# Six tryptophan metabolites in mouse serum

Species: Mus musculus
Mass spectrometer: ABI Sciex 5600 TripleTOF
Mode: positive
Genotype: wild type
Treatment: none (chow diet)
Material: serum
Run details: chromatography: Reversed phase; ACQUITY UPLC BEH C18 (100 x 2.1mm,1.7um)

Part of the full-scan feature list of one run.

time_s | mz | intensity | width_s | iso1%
503 | 267.1197 | 1.8e3 | 13 | 12
505 | 237.1096 | 4.4e3 | 8 | -
505 | 192.0991 | 2.5e3 | 8 | -
505 | 197.1168 | 1.9e3 | 8 | -
516 | 249.1094 | 1.8e3 | 8 | -
521 | 197.1148 | 1.5e3 | 8 | -
528 | 247.1537 | 2.2e4 | 10 | 13
528 | 185.1166 | 9.4e3 | 8 | -
528 | 225.1092 | 5.4e3 | 10 | -
528 | 139.1111 | 4.5e3 | 8 | -
528 | 292.2116 | 1.8e3 | 18 | -
531 | 269.1352 | 1.8e5 | 10 | 14
531 | 229.1426 | 1.6e5 | 10 | 16
531 | 537.2636 | 2.5e4 | 8 | 25
531 | 546.2111 | 1.9e4 | 8 | 56
531 | 171.1012 | 8.0e3 | 10 | 14
531 | 531.2469 | 7.9e3 | 13 | 27
531 | 515.2787 | 7.6e3 | 16 | 26
531 | 331.2057 | 6.8e3 | 10 | -
531 | 549.2193 | 5.2e3 | 13 | -
531 | 125.0954 | 3.8e3 | 18 | -
531 | 291.1181 | 3.5e3 | 23 | -
531 | 551.2159 | 2.2e3 | 13 | -
531 | 285.1047 | 2.0e3 | 21 | -
539 | 300.0657 | 5.4e3 | 18 | 30
539 | 341.0901 | 1.8e3 | 10 | -
549 | 355.1355 | 2.0e3 | 10 | -
562 | 480.2773 | 7.9e3 | 23 | 30
562 | 538.2799 | 3.1e3 | 23 | 32
562 | 516.2980 | 2.3e3 | 26 | 34
562 | 462.2663 | 1.8e3 | 10 | -
570 | 854.0930 | 3.3e3 | 10 | -
570 | 853.9678 | 2.1e3 | 10 | -
570 | 853.8413 | 2.1e3 | 10 | 61
570 | 759.1935 | 1.7e3 | 10 | -
570 | 975.9611 | 1.5e3 | 10 | -
570 | 975.6749 | 1.5e3 | 10 | -
570 | 975.8180 | 1.4e3 | 10 | -
570 | 759.0832 | 1.4e3 | 10 | 95
578 | 498.2876 | 2.1e3 | 16 | 25
588 | 261.1702 | 4.3e3 | 8 | -
588 | 369.1520 | 2.3e3 | 8 | -
596 | 327.1779 | 4.8e3 | 16 | 18
596 | 514.2838 | 1.4e3 | 13 | 25
598 | 283.1520 | 2.9e4 | 10 | 13
598 | 199.1327 | 2.2e4 | 8 | -
598 | 243.1592 | 1.1e4 | 10 | 15
598 | 153.1267 | 5.3e3 | 8 | -
598 | 311.0824 | 5.1e3 | 8 | 26
598 | 135.1162 | 2.4e3 | 8 | -
598 | 287.1856 | 1.5e3 | 18 | -
611 | 213.1096 | 6.7e3 | 10 | 9
617 | 930.2680 | 6.9e3 | 10 | -
617 | 930.4710 | 5.8e3 | 13 | -
617 | 930.0684 | 4.1e3 | 8 | 96
617 | 930.6676 | 2.5e3 | 13 | -
627 | 970.3621 | 3.0e4 | 8 | -
627 | 970.8076 | 1.7e4 | 8 | -
627 | 873.5285 | 5.5e3 | 8 | -
627 | 873.6292 | 5.3e3 | 8 | -
627 | 972.8077 | 4.9e3 | 8 | -
627 | 873.7289 | 4.0e3 | 8 | -
627 | 972.6926 | 3.5e3 | 8 | 118
627 | 973.1379 | 3.1e3 | 13 | -
627 | 972.5841 | 2.8e3 | 8 | 182
627 | 875.7266 | 2.1e3 | 8 | -
627 | 988.4812 | 1.7e3 | 13 | -
627 | 988.7058 | 1.6e3 | 13 | -
627 | 972.4753 | 1.5e3 | 13 | 66
627 | 988.2552 | 1.4e3 | 16 | 110
629 | 970.4735 | 2.4e4 | 8 | -
629 | 970.6963 | 1.8e4 | 10 | -
629 | 970.2510 | 1.4e4 | 10 | 145
629 | 266.1721 | 8.0e3 | 16 | -
629 | 971.0286 | 7.3e3 | 16 | -
629 | 970.1416 | 4.8e3 | 10 | 82
629 | 226.1796 | 4.6e3 | 10 | -
629 | 873.4288 | 4.1e3 | 10 | -
629 | 970.0287 | 3.3e3 | 10 | -
629 | 873.3279 | 2.7e3 | 8 | 113
629 | 975.1382 | 1.8e3 | 10 | -
629 | 975.4688 | 1.5e3 | 13 | -
629 | 873.9290 | 1.3e3 | 16 | -
632 | 948.4638 | 8.2e3 | 13 | -
632 | 948.6883 | 4.7e3 | 16 | -
635 | 968.2501 | 6.0e3 | 13 | 230
635 | 971.3634 | 1.8e3 | 18 | -
637 | 968.4734 | 1.2e4 | 13 | -
637 | 968.8068 | 1.0e4 | 10 | -
637 | 968.3621 | 6.5e3 | 13 | 201
637 | 871.7249 | 5.1e3 | 10 | -
637 | 871.8285 | 4.7e3 | 13 | -
637 | 871.6264 | 3.8e3 | 10 | -
637 | 969.1419 | 3.4e3 | 10 | -
637 | 968.1397 | 3.1e3 | 13 | -
637 | 871.5295 | 2.0e3 | 18 | -
637 | 277.0408 | 1.6e3 | 8 | -
642 | 319.1596 | 1.6e3 | 16 | -
645 | 383.1671 | 5.4e3 | 23 | -
645 | 213.1457 | 1.7e3 | 10 | -
